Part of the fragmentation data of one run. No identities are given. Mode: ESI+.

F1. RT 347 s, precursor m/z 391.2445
mz,intensity
105.0752,8
109.1010,11
148.9876,8
157.0952,9
162.1175,7
178.0972,8
180.1860,8
207.0740,9
207.1096,9
211.0875,10
212.1365,8
251.0804,8
255.1290,8
262.0687,10
263.1836,7
263.2322,18
275.1010,8
275.2050,9
295.2179,11
303.2311,31
337.2600,7
339.1249,10
353.2610,13
356.2989,9
360.2225,12
389.2825,13
389.3157,12
391.2397,100

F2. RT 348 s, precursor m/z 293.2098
mz,intensity
95.0854,10
107.0827,4
109.0750,4
109.1047,5
125.0983,6
133.1003,4
151.0777,5
151.1116,9
163.0917,6
163.1185,5
165.0911,4
169.1171,4
175.1009,4
175.1505,4
177.1318,4
179.1133,4
179.1405,5
201.1160,4
209.1092,5
223.1278,5
247.2053,6
248.2057,4
275.1479,5
275.2024,18
276.2083,4
277.2186,15
291.1894,93
293.2071,100

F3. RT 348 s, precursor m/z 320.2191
mz,intensity
91.0288,7
91.0542,100
92.0568,13
103.0571,4
105.0297,5
105.0701,8
120.0826,86
121.0599,5
121.0834,19
129.0623,5
135.1184,8
143.0477,4
165.1199,6
174.0897,4
174.1315,7
181.1230,8
182.1268,5
183.1346,6
199.1258,5
201.1571,4
202.1493,4
209.1613,4
212.1644,4
254.2604,4
279.2293,5
302.2041,8
303.2090,10
318.2418,23

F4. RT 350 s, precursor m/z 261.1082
mz,intensity
97.0732,2
105.0716,2
121.0597,2
123.0787,2
123.1211,2
137.1297,5
137.9312,2
139.1043,2
141.1212,1
147.1210,3
149.1259,1
153.0398,1
161.1046,2
163.0265,2
163.1333,2
171.8289,2
172.1387,2
179.1726,2
182.1237,2
189.1501,1
194.1921,2
201.0982,1
204.1386,2
208.1347,2
217.1240,2
241.1842,2
245.2275,4
261.1102,100

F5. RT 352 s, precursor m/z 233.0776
mz,intensity
101.0258,3
107.0852,5
109.0577,3
117.0757,4
121.1027,5
135.1164,3
137.0506,3
141.0969,4
159.1138,5
161.0563,1
163.1109,4
165.1166,2
175.1477,3
177.1269,3
187.1422,4
191.1738,3
205.1938,3
215.1012,4
216.1807,3
217.1899,3
233.0756,100

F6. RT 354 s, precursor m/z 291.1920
mz,intensity
95.0486,2
97.0845,1
120.0952,1
121.0423,2
125.1028,1
136.0062,1
142.1212,1
150.0627,1
150.0999,1
151.0930,1
155.1082,1
163.1136,1
173.1171,1
177.0917,1
177.1261,1
179.1081,2
191.1470,1
193.1194,1
223.1307,1
227.0846,1
235.0126,1
247.1001,2
249.1285,1
273.1922,1
274.1862,1
275.1880,2
287.1245,1
291.1916,100

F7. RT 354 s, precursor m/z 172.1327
mz,intensity
109.0042,11
109.0834,14
109.1070,10
119.0861,15
155.0999,18
156.1100,18
165.1129,8
172.1293,100

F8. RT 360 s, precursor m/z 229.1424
mz,intensity
91.0562,9
95.0832,10
103.0436,8
152.0831,6
155.1149,15
157.0061,7
158.1546,8
163.1180,10
166.0541,4
172.0957,4
172.1685,11
173.1197,9
189.0449,7
193.1116,11
211.1561,7
229.1416,100

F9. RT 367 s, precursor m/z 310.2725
mz,intensity
95.0796,5
97.1046,4
123.1189,4
125.0936,3
151.1368,4
157.0848,3
168.1376,6
170.1457,6
170.1982,5
171.1277,3
177.1593,5
184.1391,4
186.1446,6
193.1242,4
255.1727,3
265.2177,3
273.1897,3
275.2201,3
279.2274,6
292.2049,4
292.2292,3
292.2683,6
293.1942,7
293.2138,6
293.2828,3
294.2218,3
306.7168,3
310.2701,100

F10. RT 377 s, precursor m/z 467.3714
mz,intensity
99.0508,25
119.0896,22
121.0667,25
125.0582,23
133.1003,21
161.1212,21
165.0903,21
165.1110,21
169.1216,27
171.1174,29
177.1252,21
187.1287,55
263.2069,29
263.2390,58
277.1997,47
278.2116,21
281.2438,31
293.2061,35
295.2286,22
297.2549,28
321.2510,27
431.3295,22
447.3543,32
449.3323,100
450.3520,52
451.3466,24
464.3340,42
465.3400,61

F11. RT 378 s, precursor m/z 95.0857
mz,intensity
93.0723,15
95.0843,100

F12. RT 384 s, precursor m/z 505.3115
mz,intensity
87.0475,4
127.1505,4
133.0681,4
167.1437,4
173.1266,5
193.0880,4
193.1302,5
203.1018,5
211.0925,10
240.1033,4
247.1255,5
275.1145,5
279.2351,5
290.2143,4
297.2377,9
317.1398,4
317.1867,5
317.2234,8
319.2025,6
319.2252,4
333.1945,4
335.2379,4
470.2651,4
487.0465,4
502.3550,5
503.2905,11
503.3348,8
505.3121,100

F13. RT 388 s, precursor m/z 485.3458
mz,intensity
95.0881,4
109.0994,5
133.0870,11
173.1090,6
177.1003,5
183.1363,46
184.1371,8
189.1019,6
251.2369,14
275.1974,5
279.2287,49
280.2266,5
293.2026,7
295.2281,5
297.1754,6
297.2410,100
298.2444,13
311.2277,5
312.2088,5
312.2483,7
314.2606,13
359.2118,6
448.3908,5
482.3307,6
483.2956,5
483.3325,12
483.3599,7
485.3490,41

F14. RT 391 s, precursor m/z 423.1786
mz,intensity
86.1074,29
93.0731,23
97.0657,28
109.1030,21
123.0478,21
123.1170,23
125.0600,21
133.0865,80
149.0351,22
191.1677,26
195.0622,22
207.1803,31
211.0896,23
227.1352,24
231.2118,30
239.1433,47
261.1720,21
277.2134,40
283.1700,22
291.1895,22
301.1392,100
302.1103,24
302.1335,27
360.3129,22
377.2645,45
403.2783,31
421.2947,66
421.3485,49

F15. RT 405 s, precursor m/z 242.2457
mz,intensity
88.0770,7
88.1160,2
93.0717,8
139.0816,5
155.0240,3
164.0936,6
177.0900,3
195.1700,6
202.1889,4
242.2478,100

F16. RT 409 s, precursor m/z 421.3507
mz,intensity
89.0549,8
107.0856,6
133.0869,19
134.0928,5
139.0368,15
162.9802,11
177.1129,17
180.9893,100
182.0836,11
183.2096,5
199.0004,13
237.0496,27
239.0791,5
239.1480,60
240.1622,8
263.2057,5
293.1034,21
293.2040,5
311.1044,10
311.1291,7
315.2875,5
349.1720,11
367.1867,24
368.1718,5
377.2129,5
419.2509,10
419.2940,8
419.3254,6

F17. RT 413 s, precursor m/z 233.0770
mz,intensity
135.1110,4
149.0604,4
161.1322,3
177.0840,3
233.0742,100

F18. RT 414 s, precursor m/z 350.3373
mz,intensity
93.0730,4
133.0840,3
133.1029,3
151.0956,21
152.1057,3
153.1331,4
164.1560,3
170.1549,3
171.1418,3
175.1487,5
179.0007,3
184.2169,3
198.1741,3
210.1511,3
211.1826,3
212.1958,3
237.0339,4
246.2106,3
281.0288,3
282.2560,3
303.2271,31
304.2128,6
305.2405,4
333.2555,5
333.2987,22
334.2975,12
348.2543,5
350.3362,100

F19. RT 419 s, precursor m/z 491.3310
mz,intensity
118.0687,1
173.1361,1
177.0918,1
195.0988,3
196.1015,1
199.1255,1
207.0548,1
211.0891,4
212.0910,1
221.1129,1
229.0826,1
229.1420,1
237.1002,1
277.2168,1
287.0873,1
301.2158,1
319.2237,18
320.2242,5
397.1862,1
399.3294,2
431.3535,1
470.3587,1
473.3380,1
488.3585,14
489.2331,1
489.3212,8
489.3465,9
491.3313,100

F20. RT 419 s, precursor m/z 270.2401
mz,intensity
81.0712,4
85.0892,3
89.0579,6
91.0535,3
95.0836,6
97.1014,4
101.0575,3
103.0712,4
109.1028,5
123.0217,3
123.1121,6
131.1078,3
136.1105,5
150.1345,4
155.0999,4
209.1899,3
211.2010,36
212.1844,5
219.1845,3
229.2147,100
230.2203,6
231.2067,3
247.1751,4
247.2278,26
248.2318,5
251.1801,3
252.2127,3
268.2689,3

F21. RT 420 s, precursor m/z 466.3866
mz,intensity
93.0774,8
105.0637,10
111.0279,8
155.0990,8
161.1308,8
168.1301,14
173.1085,13
177.1103,15
182.1145,8
184.1319,78
186.1494,9
189.1102,10
221.1118,13
233.1866,10
277.2170,15
279.2298,13
283.1754,30
293.2096,11
295.2232,29
296.2520,48
297.2460,9
325.2741,29
447.3175,11
447.3386,10
449.3558,9
451.3515,8
464.3026,14
466.3860,100

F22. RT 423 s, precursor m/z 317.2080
mz,intensity
95.0876,7
105.0139,7
106.0382,4
149.0574,64
150.0622,9
151.0333,3
168.1334,4
174.0941,4
181.0876,5
189.1124,3
214.1316,5
254.2523,7
255.2374,6
256.2566,9
275.1862,4
278.2464,4
295.1841,5
297.2791,4
298.2515,4
315.1984,6
317.2058,100

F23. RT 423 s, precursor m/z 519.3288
mz,intensity
125.1014,6
161.0976,5
163.0970,4
189.1166,6
203.1775,5
217.1557,5
225.1194,7
231.1266,5
233.1346,5
239.0882,100
240.0899,10
247.1627,5
257.1851,6
262.2328,5
263.1361,5
275.2029,5
277.2058,4
291.1653,6
303.2086,7
311.2650,7
409.3517,4
495.3117,4
501.3434,4
503.3246,6
505.3517,4
513.2772,4
516.4035,9
517.3505,9

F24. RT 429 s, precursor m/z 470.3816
mz,intensity
163.1512,18
183.1335,20
184.1503,16
189.1084,80
190.1129,30
201.1716,18
213.1425,23
222.0816,16
235.1779,15
252.2285,18
261.0927,20
270.2435,51
279.2387,17
293.2155,41
296.2575,16
297.2255,24
298.2740,100
299.2378,15
299.2749,25
311.2214,23
328.2616,20
352.2825,50
353.2721,23
432.3442,16
451.2913,15
452.3315,17
453.3385,15
468.3547,17

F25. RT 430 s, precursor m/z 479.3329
mz,intensity
123.0723,23
137.0617,18
165.0853,34
167.0671,57
183.0983,82
197.0793,34
207.0980,36
214.0589,28
214.0818,21
221.1095,100
235.1331,59
249.1377,23
265.1740,28
295.2236,28
311.1761,16
319.2180,44
325.1966,63
326.2079,20
335.2138,15
336.2424,16
337.2324,54
338.2401,20
363.2193,22
383.3094,22
383.3387,21
461.3123,14
477.2434,18
477.3151,65

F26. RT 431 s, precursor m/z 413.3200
mz,intensity
95.0793,3
97.0684,3
99.0812,7
125.0970,3
130.0491,5
135.0798,3
139.1150,4
148.0518,4
161.1341,4
173.0975,3
173.1220,4
177.1284,7
179.1384,3
182.1135,5
183.0937,3
189.1131,11
203.1704,5
227.1609,4
239.1989,4
259.2028,4
277.2076,7
279.2257,3
293.2142,4
295.2236,5
411.2715,5
411.3038,3
411.3566,10
413.3224,100

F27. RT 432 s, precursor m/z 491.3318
mz,intensity
115.0756,7
130.0850,6
139.0480,5
161.1313,6
175.1112,7
192.1341,7
193.0615,6
195.0996,8
197.1132,7
208.0662,6
209.0765,5
211.0949,66
212.0870,6
221.1991,5
229.1520,7
247.1242,7
263.1336,7
317.2050,5
320.1587,6
320.2547,25
354.2565,5
411.3763,5
473.3018,6
474.3453,11
488.3223,9
488.3715,10
489.3122,32
491.3341,100

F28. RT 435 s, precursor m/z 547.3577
mz,intensity
149.0893,1
163.0519,1
207.0989,2
209.1121,2
239.0957,2
251.1276,2
263.1384,2
265.1104,2
265.1773,2
266.1449,2
280.1840,2
282.2567,2
282.2872,2
289.2309,1
319.1411,2
319.2201,5
320.2368,2
337.1032,6
375.2542,2
424.3423,1
485.3148,2
527.4099,2
531.3694,6
544.4094,2
545.2675,2
545.3518,9
545.3836,7
547.3563,100

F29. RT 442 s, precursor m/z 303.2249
mz,intensity
91.0527,5
145.0861,16
185.1617,1
213.1617,7
232.1320,8
249.1959,4
303.2254,100

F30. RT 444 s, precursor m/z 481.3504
mz,intensity
123.0782,9
167.0597,8
171.0979,6
177.1253,6
179.1407,7
182.0885,5
183.0982,11
185.1163,6
187.1222,7
189.1142,17
195.1421,6
221.1115,27
277.2097,13
293.2072,7
295.1962,6
295.2303,6
298.2713,14
309.2505,7
311.1771,7
311.2047,5
325.1933,21
326.1968,6
337.2367,12
439.3546,8
465.3289,7
479.2559,9
479.3272,39
481.3484,100

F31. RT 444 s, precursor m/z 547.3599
mz,intensity
95.0762,3
151.1464,3
159.1145,3
191.1452,3
207.0959,3
211.0434,3
234.1538,4
239.0887,4
249.1661,3
250.1013,3
252.1637,3
253.1756,5
267.1225,7
268.1141,3
279.2234,4
289.1806,3
313.2071,3
313.2403,3
325.2101,3
337.1090,7
338.1236,3
342.2936,3
395.2156,3
396.2772,3
420.3478,3
531.3801,3
545.3809,11
547.3588,100

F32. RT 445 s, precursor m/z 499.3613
mz,intensity
93.0719,17
131.0835,15
143.0618,15
170.0956,12
179.1393,24
189.1137,28
199.1351,37
201.1472,14
213.1072,17
223.0904,15
227.1256,71
245.1400,67
247.1623,13
251.2380,13
283.1880,12
293.2143,23
339.2434,19
441.2053,15
461.3343,14
480.3737,14
481.3012,22
481.3430,70
496.3889,19
497.2663,100
497.3160,19
497.3569,31
497.3972,15
499.3571,24

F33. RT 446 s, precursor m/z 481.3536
mz,intensity
95.0854,4
123.0651,7
125.0943,4
167.0665,12
183.0955,11
185.1232,10
187.1322,5
207.0988,100
208.0948,17
213.1497,5
214.0868,4
277.2037,8
279.2388,5
280.2184,5
293.2107,5
295.2213,5
298.2750,69
299.2783,7
309.2337,4
311.1855,8
325.1865,4
337.1983,4
337.2340,6
379.2516,4
425.2159,7
462.3402,4
479.3354,29
481.3493,15

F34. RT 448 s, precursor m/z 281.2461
mz,intensity
83.0898,21
95.0803,18
97.0965,38
105.0719,22
109.0629,20
112.1219,23
121.1002,20
124.1210,20
133.0989,48
139.1069,19
139.1450,24
143.1107,18
146.1292,21
163.1525,29
165.1306,22
171.1420,28
180.1418,24
181.1606,26
195.1786,18
198.2102,18
224.0300,23
245.2226,77
247.2094,19
263.1511,18
263.1963,18
263.2390,100
265.2487,34
281.2442,58

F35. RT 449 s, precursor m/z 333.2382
mz,intensity
111.0470,39
133.1031,38
149.0582,100
149.8826,30
150.0715,42
153.1224,42
170.0884,47
239.1495,32
260.0347,23
262.2460,35
265.0904,28
296.1416,35
315.3058,22
331.1896,37

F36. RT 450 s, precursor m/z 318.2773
mz,intensity
133.1584,1
149.0598,13
150.0637,7
169.1122,7
190.9702,3
235.2463,3
257.1622,3
281.1501,3
318.2742,100

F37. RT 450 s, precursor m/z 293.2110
mz,intensity
95.0482,7
97.0720,4
99.0778,4
109.0362,4
109.1035,7
121.0643,6
133.0969,7
137.0883,4
139.0753,4
141.0944,4
151.0863,5
151.1149,10
152.1197,4
155.1031,5
160.1203,5
171.1004,5
172.0700,4
189.1105,12
203.1744,4
216.1905,5
237.1671,4
241.1953,8
247.2378,5
275.1816,4
275.2210,6
277.2040,12
291.2024,9
293.2067,100

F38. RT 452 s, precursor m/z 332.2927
mz,intensity
97.1004,5
103.0499,2
105.0697,28
105.1455,1
106.0737,2
107.8496,1
122.0644,3
122.0998,6
123.0993,3
141.1224,1
149.0564,8
150.0669,3
151.0605,1
165.1168,1
173.1513,2
176.1407,2
191.0262,2
233.1760,2
235.0208,1
239.1766,1
263.2448,1
276.2522,2
281.2450,1
299.2404,3
300.2407,2
312.2247,3
330.2435,1
332.2906,100

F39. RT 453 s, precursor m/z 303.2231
mz,intensity
89.0161,33
101.0212,29
103.0695,39
127.1519,21
128.0841,38
131.0781,32
145.0689,30
145.0869,100
151.0645,22
171.1234,19
235.1876,35
267.1299,30
285.0966,22
301.1676,23

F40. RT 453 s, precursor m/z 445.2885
mz,intensity
95.0841,16
119.0877,11
153.0859,10
159.1046,11
161.0859,9
177.0406,10
189.1039,21
207.1013,16
209.0825,10
239.0051,9
261.1685,9
270.2280,9
275.1880,21
280.2251,10
301.1517,12
301.2133,100
302.1229,10
302.2187,18
303.2220,22
366.3079,9
367.2790,11
409.3463,10
411.3632,12
427.3611,26
429.3395,11
429.3715,19
443.2839,23
443.3405,50

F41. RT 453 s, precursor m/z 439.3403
mz,intensity
95.0857,51
109.0905,24
120.0336,27
125.0260,32
137.0824,27
145.1012,25
163.1528,24
169.1217,27
177.1246,24
177.1526,29
190.1110,24
193.1234,25
227.1272,28
265.1995,27
273.2153,26
279.2309,55
293.2115,57
294.2214,35
298.2318,43
298.2758,100
299.2234,24
383.3228,25
403.2982,29
405.3414,24
423.3319,30
437.2701,44
437.3210,77
437.3596,32

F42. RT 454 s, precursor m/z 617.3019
mz,intensity
167.0693,4
192.1511,4
209.0832,4
243.1367,4
259.0336,5
269.1323,10
275.0210,4
279.1846,4
279.2252,4
280.0823,5
295.2260,5
298.2721,4
313.2481,4
315.0987,13
318.2310,4
319.1912,4
331.0897,11
333.1122,5
389.1642,14
543.2371,4
561.2039,5
561.2361,7
562.1921,4
601.4294,5
614.4916,5
615.3561,6
615.4083,12
617.3066,100

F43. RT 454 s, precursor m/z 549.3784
mz,intensity
100.0817,13
141.0886,19
161.1246,13
177.1235,13
203.1410,16
219.0521,15
222.1609,17
253.1505,39
256.1910,15
263.1662,16
268.1512,13
270.2182,14
274.1421,18
305.2419,19
306.2351,14
321.2565,15
338.2051,15
347.2148,18
361.2536,15
423.2458,17
447.2642,18
477.2325,30
533.4037,13
546.3812,14
546.4129,15
547.1452,16
547.2020,13
547.3586,100

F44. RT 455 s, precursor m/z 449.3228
mz,intensity
85.0987,14
137.0967,15
163.1166,13
166.0868,18
169.0844,61
173.1210,15
177.1209,18
187.1539,13
189.1239,17
213.1707,15
215.1388,15
227.1158,16
275.2004,20
295.2193,19
303.2245,47
319.2288,15
331.3126,14
385.2858,15
393.3556,24
411.3651,16
413.3109,21
431.3223,37
432.3284,19
433.3517,18
447.2414,29
447.2993,62
447.3469,33
449.3293,100

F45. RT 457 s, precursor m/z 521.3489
mz,intensity
101.0703,16
113.0536,15
121.0968,16
127.0765,13
163.1067,13
207.0957,14
212.1710,12
224.1966,22
227.1645,14
229.1576,15
242.1862,19
251.2225,15
277.2157,15
279.2260,22
280.2296,16
289.2180,13
299.2532,18
498.2602,13
503.3347,19
504.3862,13
504.4467,15
505.3518,16
505.3837,22
506.3695,14
518.3745,18
519.2983,16
519.3626,62
521.3478,100

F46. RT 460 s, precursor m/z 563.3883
mz,intensity
153.1285,6
165.0833,16
205.1122,9
207.0543,8
207.1010,33
207.1366,100
208.1311,7
249.1032,7
249.1444,21
251.1221,20
252.1253,10
266.1567,10
267.1505,31
281.1408,19
298.1361,31
299.1483,14
306.1821,7
337.2271,9
365.2579,7
395.2393,7
409.2334,6
409.2576,8
423.2695,8
560.3896,10
561.2676,7
561.3917,21
561.4501,9
563.3829,94

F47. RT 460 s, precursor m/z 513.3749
mz,intensity
93.0768,10
101.0728,9
138.0464,9
183.1369,9
184.1356,11
193.1508,12
213.1088,34
231.1208,66
232.1701,10
246.1996,9
252.2306,10
258.1708,20
280.2652,10
281.1670,10
298.2664,49
299.2609,10
313.2721,12
339.2872,100
493.3630,13
494.3604,13
495.2945,15
495.3772,32
496.3861,32
497.3698,17
511.2705,30
511.3076,15
511.3394,18
511.3977,25

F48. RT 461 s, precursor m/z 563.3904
mz,intensity
111.0815,7
163.1546,8
165.0851,19
207.1012,22
207.1360,82
208.1124,8
208.1400,18
247.2412,12
249.1402,14
251.1280,28
265.1445,8
265.2544,45
266.1453,18
267.1534,48
277.2129,8
283.1506,7
283.2630,46
298.1345,73
299.1398,7
299.1541,8
306.2040,7
409.2285,8
409.2640,7
547.4982,9
560.4250,16
561.3295,11
561.4155,20
563.3895,100

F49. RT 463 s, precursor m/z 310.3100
mz,intensity
96.0891,15
99.1119,22
107.0909,24
109.0965,25
111.0811,15
128.1126,22
145.0690,15
149.1359,19
151.0721,18
151.1485,23
165.0769,17
169.1610,20
171.1320,19
179.0538,16
182.1473,16
184.0407,28
207.1493,16
225.1682,16
227.1688,16
237.1240,14
263.1832,18
265.2285,23
273.1758,18
275.1992,16
276.2173,19
291.1560,19
293.2101,100
294.2239,16

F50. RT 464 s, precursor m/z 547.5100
mz,intensity
95.0839,13
100.0812,15
109.1034,28
121.1013,14
153.1302,16
170.1126,22
209.1041,17
238.1794,21
253.1621,20
263.2343,14
265.2503,60
266.2517,24
278.2181,19
279.2368,15
299.2682,14
307.1468,16
309.2774,32
321.2769,28
337.2746,15
529.4891,77
530.4750,15
530.5236,24
531.3308,18
545.3066,20
545.3549,17
545.3915,15
545.4294,26
547.5123,100

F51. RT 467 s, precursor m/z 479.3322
mz,intensity
101.0527,6
141.0844,6
148.1177,6
152.1037,7
152.1394,7
168.1322,8
173.1283,5
183.1376,10
189.1125,10
195.1037,13
202.1286,7
202.1462,5
202.1712,7
213.1309,6
228.1450,7
231.1722,6
241.1690,5
251.1873,5
279.2291,8
297.2464,6
319.2283,5
366.2902,12
461.3591,6
476.3465,6
477.2882,12
477.3256,37
477.3750,16
479.3369,100

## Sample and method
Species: Homo sapiens
MS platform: maXis
Study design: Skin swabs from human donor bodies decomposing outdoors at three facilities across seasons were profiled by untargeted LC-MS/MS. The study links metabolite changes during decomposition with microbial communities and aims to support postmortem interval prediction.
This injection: material: skin swab; extract: 80% methanol; clinical group: deceased; treatment: decomposition of donor body outdoors; method: reverse phase C18, positive ESI, maXis II
Title: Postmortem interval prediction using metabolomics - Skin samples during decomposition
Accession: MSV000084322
